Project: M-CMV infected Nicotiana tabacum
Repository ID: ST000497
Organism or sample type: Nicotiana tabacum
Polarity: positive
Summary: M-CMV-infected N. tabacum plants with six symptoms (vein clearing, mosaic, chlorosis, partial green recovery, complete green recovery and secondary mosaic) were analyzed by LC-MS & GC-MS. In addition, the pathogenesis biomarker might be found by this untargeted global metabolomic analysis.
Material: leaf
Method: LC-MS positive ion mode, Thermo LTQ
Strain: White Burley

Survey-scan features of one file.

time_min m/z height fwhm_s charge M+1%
1.33 148.0 5.7e4 2 - -
1.33 152.1 3.1e4 2 - -
1.33 413.3 2.1e4 2 1 28
1.33 275.1 1.5e4 3 - -
1.33 214.2 1.4e4 2 - -
1.33 390.0 1.2e4 5 - -
1.33 281.2 1.1e4 3 - -
1.33 226.2 1.1e4 2 - -
1.34 274.1 3.8e4 3 - -
1.34 346.3 1.8e4 2 - -
1.34 177.0 1.3e4 2 - -
1.34 314.9 4.7e4 1 - -
1.34 461.3 2.8e4 1 1 46
1.34 266.2 2.2e4 3 - -
1.34 314.2 1.4e4 3 - -
1.34 429.3 1.2e4 2 - -
1.35 121.1 4.0e4 2 - -
1.35 459.4 2.9e4 2 1 42
1.35 258.4 1.2e4 1 - -
1.36 416.1 5.8e4 1 1 26
1.36 270.2 4.2e4 1 - -
1.36 160.2 3.0e4 7 - -
1.36 794.0 2.8e4 2 - -
1.36 208.2 2.6e4 2 - -
1.36 319.1 2.5e4 1 1 29
1.36 378.0 1.8e4 3 1 22
1.36 464.1 1.6e4 2 1 26
1.36 221.0 1.6e4 3 - -
1.36 424.1 1.4e4 2 - -
1.36 232.3 1.4e4 1 - -
1.36 244.2 1.4e4 5 - -
1.36 317.1 1.3e4 2 - -
1.36 300.2 1.3e4 6 - -
1.36 322.3 1.2e4 2 - -
1.36 366.3 4.9e4 2 - -
1.36 318.2 2.1e4 2 - -
1.37 363.0 6.0e4 1 1 18
1.37 359.2 1.5e4 3 - -
1.37 466.1 1.3e4 3 1 45
1.37 374.1 1.3e4 2 - -
1.37 142.1 4.1e4 2 - -
1.37 375.1 2.8e4 2 - -
1.37 238.2 1.6e4 2 - -
1.37 310.2 1.1e4 2 - -
1.38 190.1 5.9e4 2 - -
1.38 426.0 4.0e4 1 1 20
1.38 262.0 3.6e4 2 - -
1.38 430.0 2.2e4 1 1 28
1.38 425.2 1.8e4 2 - -
1.38 786.0 1.7e4 2 1 55
1.38 263.1 1.5e4 2 - -
1.38 376.3 1.2e4 4 - -
1.39 113.0 4.9e4 2 - -
1.39 542.1 4.3e4 2 1 37
1.39 177.1 3.0e4 2 - -
1.39 599.5 2.0e4 2 1 28
1.39 174.1 1.9e4 2 - -
1.39 511.0 1.9e4 2 1 30
1.39 578.1 1.3e4 3 1 45
1.39 345.1 1.2e4 2 - -
1.39 441.0 4.9e4 3 1 24
1.39 193.0 3.1e4 3 - -
1.39 241.2 1.8e4 13 - -
1.39 248.1 1.4e4 2 - -
1.39 389.3 1.1e4 2 - -
1.40 325.0 2.8e4 3 - -
1.40 236.1 2.4e4 2 - -
1.40 260.2 2.3e4 2 - -
1.40 156.2 1.1e4 3 - -
1.42 330.1 3.6e4 1 1 27
1.42 261.2 3.0e4 2 - -
1.42 396.0 1.3e4 3 - -
1.42 353.9 2.6e4 2 1 21
1.42 141.1 2.1e4 3 - -
1.42 343.2 1.5e4 2 - -
1.42 337.4 1.4e4 3 - -
1.42 684.1 1.3e4 4 - -
1.42 323.4 1.1e4 3 - -
1.43 217.2 3.5e4 3 - -
1.43 322.1 2.0e4 2 - -
1.43 95.4 1.5e4 5 - -
1.43 221.2 1.2e4 6 - -
1.44 168.1 5.3e4 2 - -
1.44 486.4 3.9e4 2 1 28
1.44 192.1 1.7e4 6 - -
1.44 449.4 1.1e4 2 - -
1.45 236.0 4.5e4 2 - -
1.45 226.1 3.9e4 2 - -
1.45 248.2 4.2e4 2 - -
1.45 204.2 3.9e4 8 - -
1.45 286.2 2.8e4 3 - -
1.45 291.2 2.0e4 2 - -
1.45 253.1 1.5e4 3 - -
1.45 303.4 1.5e4 7 - -
1.45 478.3 1.4e4 4 1 32
1.45 367.1 1.3e4 3 - -
1.45 386.1 1.0e4 2 - -
1.45 397.0 9.9e3 4 - -
1.46 304.1 5.2e4 10 1 33
1.46 228.2 2.3e4 2 - -
1.46 201.0 1.5e4 10 - -
1.46 478.5 1.0e4 2 1 43
1.46 400.2 1.0e4 2 - -
1.47 307.1 5.3e4 2 1 23
1.47 410.0 5.0e4 2 1 30
1.47 123.1 3.0e4 3 - -
1.47 262.2 1.7e4 2 - -
1.47 322.2 1.6e4 3 - -
1.47 154.1 1.6e4 3 - -
1.47 86.1 1.4e4 2 - -
1.47 214.3 1.1e4 7 - -
1.47 176.1 4.8e4 2 - -
1.47 306.3 1.7e4 2 - -
1.47 435.3 1.5e4 1 1 31
1.48 486.3 3.7e4 2 1 35
1.48 212.2 1.9e4 2 - -
1.49 200.0 1.9e4 8 - -
1.50 284.2 2.3e4 2 - -
1.50 401.3 1.7e4 2 1 38
1.50 289.2 1.7e4 2 - -
1.50 536.2 1.2e4 2 1 42
1.50 324.1 1.1e4 4 - -
1.51 590.3 4.7e4 2 1 41
1.51 297.0 1.9e4 3 - -
1.51 219.1 1.6e4 4 - -
1.51 589.7 1.6e4 3 - -
1.51 431.2 1.6e4 2 - -
1.51 252.3 1.6e4 3 - -
1.51 373.1 1.5e4 2 - -
1.51 456.4 1.1e4 2 - -
1.51 736.1 1.1e4 2 - -
1.51 497.1 1.0e4 3 1 37
1.52 157.1 5.1e4 2 - -
1.52 89.1 4.5e4 2 - -
1.52 412.3 2.8e4 3 - -
1.52 82.9 2.2e4 3 - -
1.52 218.1 1.8e4 3 - -
1.52 368.2 1.6e4 2 - -
1.52 327.0 1.4e4 2 - -
1.52 265.2 4.9e4 2 - -
1.52 587.1 2.6e4 2 1 45
1.52 366.2 1.9e4 2 - -
1.52 371.1 1.7e4 2 - -
1.52 586.4 1.3e4 3 - -
1.52 315.1 1.3e4 3 - -
1.53 337.3 5.6e4 1 1 25
1.53 409.7 2.6e4 3 - -
1.53 367.2 1.7e4 3 - -
1.53 475.7 1.6e4 1 - -
1.53 86.1 1.5e4 3 - -
1.54 347.4 2.4e4 2 - -
1.54 410.2 2.3e4 3 - -
1.54 346.2 1.5e4 3 - -
1.55 300.2 2.1e4 5 - -
1.55 229.2 1.8e4 2 - -
1.55 450.9 1.6e4 3 1 36
1.56 166.1 3.2e4 10 - -
1.56 446.1 2.2e4 2 - -
1.56 224.1 2.1e4 6 - -
1.56 127.1 1.8e4 25 - -
1.56 236.1 1.7e4 3 - -
1.56 306.2 1.3e4 2 - -
1.57 680.3 3.4e4 2 1 35
1.57 375.2 2.5e4 2 1 29
1.57 247.2 2.1e4 2 - -
1.57 314.2 1.9e4 2 - -
1.57 679.7 1.3e4 3 - -
1.57 210.1 4.1e4 17 - -
1.57 179.2 1.8e4 7 - -
1.57 302.3 1.3e4 3 - -
1.58 256.3 3.5e4 2 - -
1.58 319.2 2.1e4 2 1 16
1.58 207.1 1.2e4 8 - -
1.58 254.2 1.1e4 2 - -
1.59 441.0 2.5e4 4 1 23
1.60 189.1 2.7e4 2 - -
1.60 122.1 2.3e4 3 - -
1.60 152.1 2.3e4 8 - -
1.60 294.2 1.5e4 3 - -
1.60 146.1 2.2e4 4 - -
1.60 257.2 2.2e4 2 - -
1.60 324.4 1.7e4 3 - -
1.61 322.3 1.7e4 2 - -
1.61 268.1 1.1e4 2 - -
1.61 301.3 1.0e4 8 - -
1.62 240.2 3.5e4 2 - -
1.62 328.1 1.7e4 2 - -
1.63 375.4 1.3e4 3 - -
1.64 95.4 2.0e4 10 - -
1.64 226.1 1.9e4 2 - -
1.65 271.2 1.8e4 3 - -
1.65 374.3 1.7e4 3 - -
1.65 262.2 1.6e4 3 - -
1.65 486.4 1.6e4 6 1 37
1.65 443.4 1.2e4 3 1 47
1.65 155.1 1.1e4 23 - -
1.65 85.0 1.9e4 9 - -
1.65 221.2 1.6e4 3 - -
1.65 230.2 1.4e4 2 - -
1.65 267.2 1.0e4 2 - -
